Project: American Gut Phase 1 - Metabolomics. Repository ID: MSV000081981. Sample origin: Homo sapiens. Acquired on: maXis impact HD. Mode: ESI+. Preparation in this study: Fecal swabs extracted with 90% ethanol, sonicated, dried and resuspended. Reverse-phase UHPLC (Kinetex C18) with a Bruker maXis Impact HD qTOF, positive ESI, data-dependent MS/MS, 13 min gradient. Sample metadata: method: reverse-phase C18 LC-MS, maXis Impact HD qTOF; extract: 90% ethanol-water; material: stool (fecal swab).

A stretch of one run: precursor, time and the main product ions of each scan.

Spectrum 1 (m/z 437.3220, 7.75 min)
(83.0850 15), (98.9831 290), (116.9947 31), (131.0837 12), (146.1153 19), (155.1805 16), (175.1495 17), (185.1166 18), (205.0633 14), (231.0019 12), (246.1606 12), (246.9565 15), (267.1637 22), (272.1389 24), (349.8672 25), (375.0436 27), (377.2651 15), (377.2998 17), (378.2534 12), (435.2937 12), (437.3227 1000)

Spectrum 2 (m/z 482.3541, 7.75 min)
(87.0387 37), (89.0600 32), (133.0824 28), (133.0968 35), (160.1240 26), (194.9423 34), (232.0886 29), (233.1967 41), (303.2270 32), (311.2928 29), (361.2772 30), (362.2132 34), (373.2831 46), (400.9755 29), (424.3603 28), (439.5218 29), (441.2323 41), (463.3542 35), (476.3143 29), (480.3417 45), (480.5523 32), (482.3518 1000)

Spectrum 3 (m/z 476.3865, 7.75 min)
(83.0837 82), (89.0562 135), (98.9795 101), (133.0850 133), (157.1138 118), (205.8740 51), (206.9132 77), (267.1791 80), (283.2645 166), (297.2718 96), (306.1216 53), (307.0995 75), (309.2234 120), (309.2781 1000), (310.2811 169), (363.1758 65), (415.3083 118), (418.1521 55), (473.2520 53), (473.3398 72), (474.2639 67), (474.3040 77)

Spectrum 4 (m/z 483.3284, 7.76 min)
(481.3513 1000), (483.3316 156)

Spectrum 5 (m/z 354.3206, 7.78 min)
(77.0067 102), (95.0154 183), (99.0600 135), (117.0728 108), (123.1122 90), (131.0920 117), (143.0929 153), (157.0902 84), (239.2122 75), (276.0598 96), (290.2712 96), (313.2907 404), (314.2816 111), (314.3078 162), (329.9305 102), (331.2375 78), (331.3017 1000), (331.9012 72), (332.3084 404), (333.3084 141), (349.3227 171), (350.3240 78)

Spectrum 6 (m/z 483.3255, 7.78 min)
(87.0417 41), (98.9802 55), (123.0782 40), (200.1734 41), (204.1358 47), (480.5486 53), (481.2759 58), (481.3476 1000), (483.3275 468)

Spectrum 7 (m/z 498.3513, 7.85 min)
(81.0677 97), (87.0399 117), (89.0578 288), (98.9839 82), (117.0883 52), (121.0780 55), (133.0847 177), (135.1050 44), (153.1318 59), (155.0958 46), (171.1395 79), (256.2700 59), (267.7862 51), (311.2965 1000), (312.2976 219), (362.2147 113), (404.3167 49), (441.3597 54), (454.4113 52), (495.8138 57), (495.8460 46), (496.5662 79)

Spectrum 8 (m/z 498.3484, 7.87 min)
(87.0422 75), (89.0588 245), (133.0846 244), (134.0850 45), (177.1112 150), (221.1366 64), (309.1891 49), (311.2959 1000), (312.2968 225), (495.3246 110), (495.5705 42), (495.8217 96), (498.3529 154)

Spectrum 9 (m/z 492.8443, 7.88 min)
(87.0423 63), (89.0575 282), (133.0840 123), (171.1358 91), (177.1104 138), (227.1974 118), (297.2779 67), (311.2930 1000), (312.2954 170)

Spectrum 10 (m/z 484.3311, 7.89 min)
(89.0603 63), (123.1145 80), (133.0831 60), (134.0895 42), (177.1111 71), (227.2007 50), (232.1267 75), (311.2960 1000), (312.2968 154), (313.3015 43)

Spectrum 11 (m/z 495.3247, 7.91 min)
(89.0586 167), (133.0840 212), (177.1103 108), (221.1363 41), (311.2939 866), (312.2983 186), (495.3234 1000)

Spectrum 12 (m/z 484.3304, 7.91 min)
(89.0583 68), (123.1151 60), (133.0832 88), (267.2650 64), (311.2936 1000), (312.2983 289), (313.3054 41)

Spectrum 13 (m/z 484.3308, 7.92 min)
(85.0992 49), (89.0578 88), (95.0839 51), (133.0843 91), (210.1106 42), (267.2645 55), (268.2682 66), (311.2948 1000), (312.2962 265), (313.3008 46), (351.2070 41)

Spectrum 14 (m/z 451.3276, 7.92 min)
(85.1000 88), (87.0426 89), (89.0582 330), (98.9834 65), (111.1166 56), (133.0845 418), (171.1375 54), (177.1121 171), (183.1720 70), (221.1332 63), (227.1947 41), (228.2001 49), (267.2652 65), (275.9012 45), (311.2946 1000), (312.2979 351), (313.2982 45)

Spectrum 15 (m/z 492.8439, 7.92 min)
(89.0579 112), (97.1001 40), (124.0785 49), (133.0851 179), (177.1108 153), (221.1359 57), (227.2012 55), (297.2755 49), (311.2921 1000), (312.2950 205)

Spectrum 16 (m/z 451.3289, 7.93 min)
(80.0528 42), (89.0592 235), (98.9801 67), (133.0841 359), (171.1413 45), (177.1092 127), (183.1758 109), (227.2018 80), (311.2926 1000), (312.2941 280)

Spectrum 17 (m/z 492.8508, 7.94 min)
(87.0432 46), (89.0588 200), (133.0868 274), (177.1124 265), (199.1203 55), (221.1366 86), (311.2927 1000), (312.3015 193)

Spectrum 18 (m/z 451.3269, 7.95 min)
(85.1012 44), (87.0422 49), (89.0581 432), (98.9815 96), (109.0955 44), (133.0861 385), (155.0927 52), (171.1357 106), (172.1395 62), (177.1122 193), (199.1279 43), (227.2039 69), (240.1121 40), (255.2336 40), (311.2910 1000), (312.2993 241), (318.6965 46)

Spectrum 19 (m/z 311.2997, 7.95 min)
(84.0908 63), (95.0841 65), (99.0449 73), (117.0726 75), (120.0770 51), (131.0698 46), (256.2618 82), (293.2855 53), (309.2991 61), (311.2990 1000)

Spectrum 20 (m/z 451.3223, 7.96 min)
(83.0938 62), (89.0417 43), (89.0585 173), (95.0852 44), (97.1006 52), (98.9861 94), (109.1013 47), (133.0858 272), (134.0901 47), (177.1115 126), (183.1753 112), (198.1335 54), (199.1285 44), (221.1350 58), (227.2055 142), (311.2936 1000), (312.2974 224), (415.2553 67), (449.1949 45)

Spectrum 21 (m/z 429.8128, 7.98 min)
(89.0584 197), (95.0836 88), (97.0640 61), (97.0980 75), (123.1174 98), (133.0880 223), (171.1369 59), (177.1117 247), (227.1950 111), (248.2365 43), (309.2874 64), (311.2941 1000), (312.2938 157), (338.3278 55), (351.2628 43), (353.2218 55), (415.2553 84)

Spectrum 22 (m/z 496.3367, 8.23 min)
(87.0424 107), (95.0853 73), (98.9827 443), (109.0995 80), (158.1232 93), (188.0961 93), (219.2114 187), (221.2241 83), (266.1389 73), (319.3430 70), (333.7722 117), (356.3368 83), (433.3628 73), (434.2526 97), (438.3655 107), (457.3416 83), (459.1310 87), (493.2541 83), (493.3476 83), (493.5479 220), (494.4944 120), (494.5640 1000)

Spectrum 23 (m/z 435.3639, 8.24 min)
(98.9830 1000), (196.0046 44), (197.0142 63), (199.1739 76), (213.0139 45), (249.2218 55), (267.1761 51), (311.2933 365), (312.2924 45), (354.2370 54), (433.2979 51)

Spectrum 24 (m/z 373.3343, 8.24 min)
(95.0836 41), (121.1006 41), (176.1505 72), (267.2773 51), (268.2632 49), (268.9775 43), (285.9361 70), (299.0714 66), (300.0629 41), (311.2932 1000), (312.2928 103), (327.2057 53), (338.3543 45), (348.1547 49), (353.3551 58), (355.0674 58), (371.3383 86), (373.3321 89)

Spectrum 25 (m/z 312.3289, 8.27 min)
(99.0598 440), (190.0955 540), (205.2004 540), (237.1133 360), (276.8127 600), (293.2562 520), (310.3163 1000)

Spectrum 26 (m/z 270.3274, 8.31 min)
(85.0943 375), (113.1337 500), (116.8633 375), (139.0736 1000), (151.0729 484), (167.1468 609), (250.7482 344), (253.2714 406)

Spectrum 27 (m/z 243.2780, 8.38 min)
(83.0478 301), (85.1010 1000), (135.1150 425)

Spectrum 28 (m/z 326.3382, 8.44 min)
(140.0441 48), (262.2209 41), (267.2870 56), (284.2568 57), (284.2935 1000), (285.2957 174), (285.3340 79), (324.3331 48), (326.3401 699)

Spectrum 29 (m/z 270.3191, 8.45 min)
(99.1172 676), (113.1341 730), (117.0913 595), (155.0650 1000), (181.0797 487), (188.0473 676), (203.1019 433), (211.1939 513)

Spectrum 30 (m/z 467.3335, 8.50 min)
(85.1013 144), (108.0082 107), (133.0854 194), (134.0900 181), (147.0993 111), (147.1163 162), (202.8181 107), (225.0654 130), (227.1468 125), (228.2299 116), (257.1121 199), (282.2761 111), (327.2115 190), (339.3222 116), (349.1803 125), (394.2681 130), (396.1708 116), (404.3072 120), (428.7526 153), (465.0209 176), (465.3051 134), (467.3297 1000)

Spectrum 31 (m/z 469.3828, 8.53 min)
(123.1168 32), (140.1516 26), (201.8828 21), (217.0625 24), (226.2723 30), (227.1997 19), (261.2532 17), (347.2092 20), (400.2635 20), (402.9807 23), (421.1338 14), (422.9640 30), (430.3238 19), (449.3759 18), (451.3427 28), (466.5309 136), (467.3348 239), (467.5051 29), (467.5402 71), (469.3891 1000)

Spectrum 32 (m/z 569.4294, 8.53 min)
(81.0281 639), (101.0957 434), (115.1021 361), (117.0925 1000), (133.0859 373), (173.1536 952), (174.1415 373), (185.1330 795), (227.1974 952), (231.1960 578), (235.2389 398), (262.1708 398), (277.0369 470), (282.2776 361), (289.2323 687), (299.2926 603), (371.2574 398), (483.2744 446), (566.3967 386), (566.5778 530), (567.5380 422), (567.5668 422)

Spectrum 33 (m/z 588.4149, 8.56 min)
(89.0638 55), (109.1015 50), (177.1049 66), (197.0994 41), (227.2008 1000), (228.2000 88), (339.3203 58), (345.3456 43), (391.9734 48), (405.3640 44), (525.4066 50), (543.3641 44), (558.0104 61), (585.3638 62), (585.4319 476), (585.5656 69), (585.9050 43), (586.0440 68), (586.4336 314)

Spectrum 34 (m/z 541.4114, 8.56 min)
(87.0431 306), (88.0460 75), (99.0770 81), (117.0888 100), (123.1153 78), (139.0057 69), (175.1295 64), (175.1463 64), (256.2651 158), (270.3230 64), (282.3112 131), (283.2655 117), (285.0060 69), (311.3009 67), (345.3380 94), (407.2476 64), (525.4512 69), (538.4597 133), (538.5271 83), (538.5667 100), (539.3915 97), (541.4091 1000)

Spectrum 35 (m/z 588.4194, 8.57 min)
(87.0418 99), (117.0882 52), (131.0698 43), (156.0860 48), (166.1230 84), (199.1695 87), (227.1246 52), (227.2005 1000), (228.1777 45), (228.2023 88), (309.1870 40), (585.4324 345), (586.4414 293)

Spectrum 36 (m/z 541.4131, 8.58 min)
(83.0851 393), (87.0452 606), (166.1300 410), (199.1299 328), (228.2072 393), (256.2404 574), (263.1183 328), (275.1389 443), (283.2601 1000), (284.2597 525), (284.2952 295), (285.0284 410), (311.8000 279), (357.0566 393), (372.1226 508), (395.2285 443), (405.1886 459), (538.3459 344), (538.5426 525), (539.3847 672), (539.4308 361), (539.5507 410)

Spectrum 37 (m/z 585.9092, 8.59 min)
(81.0678 76), (117.0874 64), (123.1225 93), (133.0780 91), (183.1795 76), (199.1305 72), (200.1363 64), (205.1595 79), (225.9268 74), (226.8889 72), (227.1991 1000), (228.2025 198), (255.2323 115), (269.1715 64), (301.1621 84), (311.2644 64), (311.2908 93), (396.2333 72), (489.4928 67), (582.3557 79), (583.4114 186), (585.9085 220)

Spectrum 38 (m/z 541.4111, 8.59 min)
(87.0425 63), (117.0852 209), (133.1027 123), (138.0908 83), (171.1325 72), (223.8796 95), (226.8773 95), (227.2030 138), (254.9747 83), (269.0094 97), (283.2755 146), (285.0060 69), (298.2539 75), (298.2797 92), (319.7531 80), (359.0433 66), (393.2632 66), (513.3713 77), (538.2610 69), (539.1981 143), (539.3920 72), (541.4062 1000)

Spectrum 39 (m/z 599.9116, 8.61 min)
(87.0454 81), (97.0629 60), (101.0971 93), (108.0865 71), (119.0901 79), (167.1436 77), (175.1340 89), (186.0864 60), (191.1017 75), (195.9942 58), (199.1287 69), (206.8918 111), (214.1353 71), (227.2011 1000), (228.2019 195), (287.1621 75), (289.1391 67), (301.2063 71), (415.3085 109), (419.3643 79), (430.3189 62), (597.4263 157)

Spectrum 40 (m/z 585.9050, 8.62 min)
(95.0863 58), (109.1021 42), (173.1664 53), (177.1634 79), (227.2003 1000), (228.2002 249), (256.2334 43), (270.1409 42), (283.2597 185), (289.1671 42), (309.2780 82), (310.2821 42), (316.2538 42), (347.3285 71), (359.7445 42), (416.2362 50), (465.4008 101), (525.4218 45), (531.4047 63), (577.9004 45), (582.8625 71), (583.4061 151)

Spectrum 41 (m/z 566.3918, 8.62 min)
(131.0651 40), (195.1467 45), (227.1981 1000), (228.2029 119), (245.2369 45), (282.2819 44), (283.2629 63), (309.2766 54), (309.3248 45), (310.3076 156), (311.2937 51), (343.0592 41), (359.2767 53), (385.3278 40)

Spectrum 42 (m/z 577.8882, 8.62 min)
(81.0273 70), (87.0480 76), (89.0574 91), (119.0645 63), (157.1199 61), (163.1421 74), (171.1133 80), (175.1389 68), (177.1153 57), (199.1669 165), (227.2002 1000), (228.2048 68), (255.2345 68), (256.2330 124), (257.1750 93), (283.2582 59), (334.2754 78), (339.3261 517), (340.3328 192), (482.4521 59), (574.8695 72), (575.3886 331)

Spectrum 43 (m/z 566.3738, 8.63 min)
(129.0917 66), (133.0854 66), (155.1040 54), (171.1563 69), (183.1769 126), (186.1266 53), (196.1481 60), (199.1657 119), (227.1993 1000), (228.2019 324), (233.1637 68), (282.2780 114), (283.2632 80), (283.2975 66), (293.2112 51), (308.2069 66), (310.3076 110), (311.2885 63), (311.3194 56), (544.3760 74), (564.3958 108), (566.3728 821)

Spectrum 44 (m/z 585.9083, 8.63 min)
(115.1130 83), (117.0904 171), (123.1207 70), (135.1189 101), (175.1335 66), (192.1311 85), (199.1650 138), (227.1991 1000), (228.2016 190), (229.2237 77), (248.1951 114), (255.2323 92), (283.2691 94), (311.2980 70), (346.3545 66), (379.2097 66), (492.3263 72), (558.8967 77), (579.6294 66), (583.4301 177), (584.4034 61), (585.9084 337)

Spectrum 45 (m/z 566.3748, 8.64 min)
(117.0942 56), (118.0555 38), (124.1234 41), (133.0825 33), (171.1351 52), (173.1548 33), (208.2320 40), (227.1579 54), (227.1989 799), (228.2056 94), (255.2313 58), (256.2266 59), (273.2286 39), (282.2780 80), (283.2652 79), (310.3136 70), (359.2898 40), (563.3331 35), (563.3884 35), (564.3057 47), (564.4114 34), (566.3721 1000)

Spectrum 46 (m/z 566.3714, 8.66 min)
(84.0756 28), (89.0607 58), (157.1205 45), (175.1389 29), (192.1272 30), (199.1697 60), (214.1477 30), (227.1982 370), (228.2008 128), (255.2317 58), (282.2763 72), (282.3054 31), (284.2917 48), (284.9821 35), (310.3099 128), (311.3084 31), (464.3045 69), (501.8373 28), (563.3564 54), (563.8764 29), (564.3820 44), (566.3734 1000)

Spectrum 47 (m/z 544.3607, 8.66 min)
(98.9820 52), (131.0765 56), (173.1502 139), (175.1285 78), (177.1098 67), (195.1616 74), (199.1712 100), (203.1231 46), (206.1358 52), (216.7961 65), (227.1997 1000), (228.2012 204), (233.1700 91), (244.1584 61), (255.2333 85), (359.2838 52), (375.0824 63), (528.5497 50), (541.3751 80), (541.4218 91), (542.3739 63), (544.3591 722)

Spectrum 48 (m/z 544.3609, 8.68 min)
(99.0791 44), (109.0992 90), (117.0887 134), (133.0846 100), (134.0678 64), (177.1058 41), (199.1734 134), (208.1658 49), (227.1706 41), (227.1989 1000), (228.2046 74), (231.2062 41), (266.1681 46), (293.2169 41), (319.2067 52), (406.7391 52), (526.4553 41), (541.3691 100), (541.8743 67), (542.3780 44), (544.3591 979)

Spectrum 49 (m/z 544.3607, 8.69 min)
(81.0309 59), (117.0870 69), (133.0835 101), (135.1016 77), (172.1373 67), (186.1240 65), (227.0692 77), (227.2003 933), (228.1956 55), (244.1711 99), (247.2152 79), (253.1719 51), (287.1449 55), (291.2243 51), (311.3025 49), (313.2279 45), (423.3189 47), (439.0620 63), (460.4825 71), (541.4977 59), (542.3612 53), (544.3592 1000)

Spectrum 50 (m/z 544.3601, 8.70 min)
(131.0679 38), (143.0837 38), (163.1369 51), (175.1307 37), (183.1700 32), (199.1672 34), (211.1225 47), (227.1989 404), (229.2035 60), (255.2411 54), (273.1823 46), (284.2674 63), (284.2990 34), (312.3006 74), (333.1887 46), (364.3656 35), (377.2113 40), (405.1650 43), (442.2834 51), (529.4537 41), (541.3571 81), (544.3623 1000)

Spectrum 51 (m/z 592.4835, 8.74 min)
(83.0841 135), (117.0900 572), (171.1395 338), (173.1533 225), (175.1323 522), (199.1651 766), (227.0863 126), (227.1977 478), (228.2064 284), (255.2317 1000), (300.0722 126), (309.2740 126), (310.3032 365), (311.2977 450), (312.2915 180), (327.3351 162), (339.2958 144), (339.3260 126), (382.8296 149), (431.1920 144), (589.4208 144), (592.4785 982)

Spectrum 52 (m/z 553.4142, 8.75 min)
(87.0400 37), (117.0980 70), (146.1115 43), (157.1219 49), (183.0968 44), (183.2193 40), (221.8221 43), (237.1697 66), (267.1741 37), (282.2718 104), (283.2627 35), (312.2974 70), (313.2669 37), (367.1086 56), (483.3752 43), (490.3982 47), (509.2429 40), (542.5385 38), (551.3701 134), (551.5157 43), (551.6221 43), (553.4086 1000)

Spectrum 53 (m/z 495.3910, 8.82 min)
(81.0682 43), (87.0448 82), (98.9833 1000), (125.1295 49), (156.9835 43), (267.1711 85), (268.1731 48), (298.2393 48), (409.3273 53), (435.3609 164), (435.9199 56), (436.3610 44), (457.3372 70), (458.3422 46), (493.2517 48), (493.5558 109)

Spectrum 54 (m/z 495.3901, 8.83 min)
(98.9835 1000), (116.9928 82), (143.0493 45), (177.1606 44), (199.1781 66), (267.1723 296), (299.0883 42), (435.3553 149), (457.3331 108), (493.2247 145), (493.4261 94)

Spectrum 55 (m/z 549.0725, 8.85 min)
(87.0358 87), (115.0735 108), (117.0896 267), (118.0915 128), (157.1181 122), (175.1306 1000), (194.1026 111), (198.9093 163), (209.0464 87), (233.1705 201), (234.1807 108), (279.2448 101), (282.2766 128), (297.2853 142), (321.9608 87), (435.3552 167), (459.8077 108), (500.8662 87), (544.9486 97), (546.3641 122), (547.2888 142), (547.3459 132)

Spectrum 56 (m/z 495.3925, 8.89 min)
(87.0426 46), (98.9830 1000), (99.1175 44), (100.9877 96), (107.0896 61), (116.9951 51), (267.1652 143), (320.2925 49), (327.2035 41), (435.3584 196), (436.3522 89), (457.3373 48), (458.3573 48), (465.4026 61), (492.5570 70), (492.8416 60), (493.2163 46), (493.5525 48)

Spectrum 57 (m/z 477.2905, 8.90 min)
(98.9829 1000), (116.9938 125), (267.1717 138), (421.2304 46), (435.3604 135)

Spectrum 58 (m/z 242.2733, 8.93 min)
(85.1011 1000), (141.0975 446), (152.0285 365), (224.1622 419)

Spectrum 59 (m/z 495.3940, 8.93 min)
(85.1002 66), (98.9828 1000), (99.9924 41), (100.9849 55), (140.0078 45), (175.1354 107), (267.1700 224), (268.1696 51), (284.2788 72), (286.1797 43), (287.1841 60), (327.2451 51), (378.1612 43), (388.3826 41), (399.8033 60), (435.3554 437), (436.2914 45), (436.3554 189), (457.3375 125), (493.3919 72), (493.5407 99)

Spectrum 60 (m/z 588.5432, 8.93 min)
(87.0419 240), (88.0463 220), (95.0818 350), (98.9693 260), (117.0912 230), (175.1338 690), (210.1192 220), (226.1862 240), (233.1754 280), (234.1772 200), (243.1738 280), (271.1517 240), (310.3099 1000), (311.2944 570), (329.9494 350), (343.0021 240), (352.2473 210), (460.2314 300), (470.2931 280), (527.4046 210), (558.0394 250), (586.4720 460)

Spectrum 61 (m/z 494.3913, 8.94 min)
(98.9837 1000), (177.1124 44), (213.1449 47), (261.8277 48), (267.1666 143), (268.1711 48), (435.3609 307), (436.3652 42), (437.3577 48), (492.5428 57)

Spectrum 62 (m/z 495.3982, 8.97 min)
(80.9718 101), (85.0984 63), (98.9819 1000), (100.9882 148), (116.9911 68), (169.1560 68), (240.2646 88), (267.1657 403), (268.1845 71), (269.1808 66), (300.7827 66), (349.3041 68), (435.3590 427), (436.3496 131), (457.3331 118), (457.3599 115), (458.3466 68), (475.3851 88), (492.5699 79), (493.2152 82), (493.2504 77), (493.7292 66)

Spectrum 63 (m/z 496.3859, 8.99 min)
(98.9823 1000), (99.1153 40), (116.9928 42), (157.1215 47), (203.1273 42), (240.1093 47), (267.1649 166), (283.1765 91), (290.1542 49), (305.0180 42), (435.3493 89), (436.3534 54), (437.3682 91), (457.3383 164), (493.3117 45), (493.5574 70), (494.4405 54), (494.5590 484)
